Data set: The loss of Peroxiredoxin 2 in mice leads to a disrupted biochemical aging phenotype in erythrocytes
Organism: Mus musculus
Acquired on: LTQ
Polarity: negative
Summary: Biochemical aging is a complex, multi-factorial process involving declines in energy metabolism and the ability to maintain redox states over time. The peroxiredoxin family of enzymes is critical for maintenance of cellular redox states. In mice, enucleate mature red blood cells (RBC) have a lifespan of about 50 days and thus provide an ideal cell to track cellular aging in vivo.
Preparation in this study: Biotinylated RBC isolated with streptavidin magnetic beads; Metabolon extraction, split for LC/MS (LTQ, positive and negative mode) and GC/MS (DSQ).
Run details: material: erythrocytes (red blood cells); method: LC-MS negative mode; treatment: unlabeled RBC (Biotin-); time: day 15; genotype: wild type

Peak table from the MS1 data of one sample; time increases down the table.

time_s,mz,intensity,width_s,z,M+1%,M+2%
197,412.1,1.5e3,2,-,-,-
197,417.8,1.4e3,5,-,-,-
197,240.1,4.6e3,2,-,-,-
197,313.1,2.5e3,3,-,-,-
197,174.2,2.2e3,4,-,-,-
197,417.2,1.7e3,7,-,-,-
197,291.1,1.6e3,4,-,-,-
198,526.2,2.9e3,3,1,50,-
198,206.3,2.0e3,15,-,-,-
198,373.9,1.6e3,6,-,-,-
198,371.8,1.5e3,6,-,-,-
198,216.2,1.4e3,12,-,-,-
198,399.7,1.8e3,2,-,-,-
198,543.4,1.6e3,3,1,40,-
198,493.1,1.3e3,2,-,-,-
198,539.9,1.3e3,9,-,-,-
199,245.0,5.6e3,3,-,-,-
199,735.4,3.0e3,3,1,39,18
199,360.9,2.0e3,3,-,-,-
199,370.6,1.6e3,12,-,-,-
199,330.0,1.5e3,4,-,-,-
199,122.4,1.2e4,5,-,-,-
199,246.2,2.2e3,7,-,-,-
199,586.0,1.3e3,3,-,-,-
200,442.7,1.7e3,5,-,-,-
200,259.0,1.5e3,5,-,-,-
200,518.1,1.9e3,4,-,-,-
200,300.8,1.7e3,5,-,-,-
200,333.0,1.4e3,4,-,-,-
201,208.1,7.8e3,2,-,-,-
201,330.9,3.5e3,4,1,27,-
201,400.3,1.5e3,10,-,-,-
201,528.7,1.4e3,2,-,-,-
201,341.3,1.4e3,4,-,-,-
202,252.1,8.6e3,3,-,-,-
202,142.3,4.3e3,2,-,-,-
202,311.3,3.6e3,2,-,-,-
202,235.0,2.2e3,3,-,-,-
202,401.2,1.8e3,9,-,-,-
202,333.6,2.5e3,26,-,-,-
